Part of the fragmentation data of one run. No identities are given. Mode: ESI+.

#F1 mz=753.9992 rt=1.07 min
431.865 | 320
457.763 | 288
461.232 | 136
488.920 | 192
489.862 | 256
585.757 | 264
589.555 | 152
606.738 | 144
612.689 | 152
644.009 | 192
690.993 | 224
711.952 | 999
712.942 | 248
713.948 | 208
714.977 | 296

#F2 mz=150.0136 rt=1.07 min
103.057 | 468
122.064 | 500
134.941 | 999
135.116 | 595

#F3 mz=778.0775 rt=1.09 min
195.058 | 250
365.153 | 215
383.154 | 431
413.267 | 224
567.287 | 431
600.074 | 233
600.698 | 344
622.042 | 198
635.868 | 224
647.439 | 155
655.654 | 319
666.108 | 525
668.100 | 43
668.678 | 233
679.702 | 267
693.985 | 999
694.036 | 250
694.046 | 233
695.002 | 301
695.059 | 353
695.972 | 276
733.915 | 250
736.049 | 319
737.024 | 215

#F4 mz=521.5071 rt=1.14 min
150.969 | 636
263.193 | 618
300.859 | 854
301.063 | 690
302.865 | 799
331.181 | 436
331.924 | 381
335.367 | 272
336.121 | 745
338.016 | 91
349.889 | 999
350.876 | 563
352.956 | 381
367.148 | 672
375.058 | 726
376.783 | 999
377.464 | 690
393.824 | 690
404.970 | 509
413.275 | 618
420.876 | 672
433.795 | 690
441.984 | 527
446.817 | 400
453.803 | 527
483.172 | 400
483.588 | 654
519.328 | 527

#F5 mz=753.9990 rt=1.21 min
407.790 | 150
490.744 | 145
505.085 | 160
558.815 | 160
570.791 | 145
579.929 | 150
671.961 | 155
704.785 | 85
707.949 | 35
710.726 | 135
711.958 | 999
712.797 | 115
712.967 | 355
713.398 | 160
713.930 | 230
714.137 | 50
714.440 | 50
714.951 | 195

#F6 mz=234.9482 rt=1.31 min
105.940 | 215
120.078 | 266
131.098 | 311
136.920 | 229
140.984 | 274
146.903 | 289
150.967 | 311
152.957 | 355
160.065 | 178
163.028 | 274
163.124 | 422
164.926 | 281
164.970 | 237
167.918 | 229
171.960 | 355
178.933 | 252
190.994 | 266
194.958 | 296
195.952 | 289
196.920 | 229
198.929 | 540
198.953 | 170
200.926 | 289
210.979 | 303
213.971 | 289
218.075 | 252
231.069 | 370
234.950 | 999

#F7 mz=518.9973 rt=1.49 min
235.984 | 355
349.104 | 317
393.339 | 490
395.481 | 538
395.984 | 500
404.485 | 413
413.279 | 346
433.480 | 384
439.840 | 413
440.967 | 307
444.485 | 500
444.997 | 519
451.500 | 528
456.785 | 288
460.954 | 384
463.848 | 288
468.842 | 461
470.857 | 471
475.064 | 307
480.485 | 442
481.336 | 480
482.870 | 288
489.466 | 394
493.252 | 307
498.499 | 999
507.519 | 519
507.988 | 375
511.106 | 279

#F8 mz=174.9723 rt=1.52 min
90.901 | 199
118.950 | 112
120.945 | 216
124.013 | 117
128.019 | 199
131.014 | 147
138.951 | 999
139.948 | 134
140.958 | 173
141.026 | 61
152.954 | 156
156.962 | 484
158.969 | 147
168.961 | 229
174.976 | 69

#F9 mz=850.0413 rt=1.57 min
286.167 | 101
339.938 | 71
468.795 | 90
537.759 | 64
552.027 | 78
621.684 | 67
640.993 | 69
677.778 | 104
699.679 | 97
759.657 | 32
766.960 | 53
793.826 | 30
802.339 | 41
807.104 | 64
807.687 | 44
807.755 | 69
807.902 | 67
808.003 | 999
808.298 | 35
808.711 | 35
808.985 | 175
809.026 | 180
810.010 | 64
810.115 | 44
810.387 | 60
810.512 | 48
810.977 | 55
829.680 | 46

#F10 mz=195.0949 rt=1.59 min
107.088 | 285
116.933 | 604
120.949 | 362
134.939 | 143
138.898 | 680
138.953 | 999
140.953 | 307
153.112 | 77
154.930 | 494
156.963 | 472
174.967 | 538
175.943 | 384

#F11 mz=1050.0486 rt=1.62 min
129.052 | 999
130.050 | 149
130.156 | 169
454.376 | 99
741.131 | 153
852.098 | 157
943.987 | 116
969.512 | 182
990.936 | 157
1005.974 | 91
1024.135 | 227
1048.012 | 70

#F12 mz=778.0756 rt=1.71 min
56.950 | 181
188.089 | 439
251.126 | 293
394.840 | 276
414.980 | 405
551.915 | 370
552.916 | 293
621.049 | 224
622.687 | 190
641.729 | 267
666.817 | 344
672.787 | 190
693.993 | 999
694.136 | 276
695.983 | 241
725.972 | 233
733.899 | 319
733.979 | 284
735.954 | 250
736.046 | 284
736.819 | 474
738.024 | 250

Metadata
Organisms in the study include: Acropora, Porites
Instrument: maXis
Study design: Coral holobionts on remote reef islands were sampled along transects across the interface with competing algae or other corals. Samples A to E run from coral, through the interaction zone, into the competitor. The study tests how self versus non-self interactions change the coral metabolome.
Setting: Malden island
Transect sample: B
Extract: 70% methanol
Material: coral or algae tissue disc
Method: maXis qTOF positive mode
Project: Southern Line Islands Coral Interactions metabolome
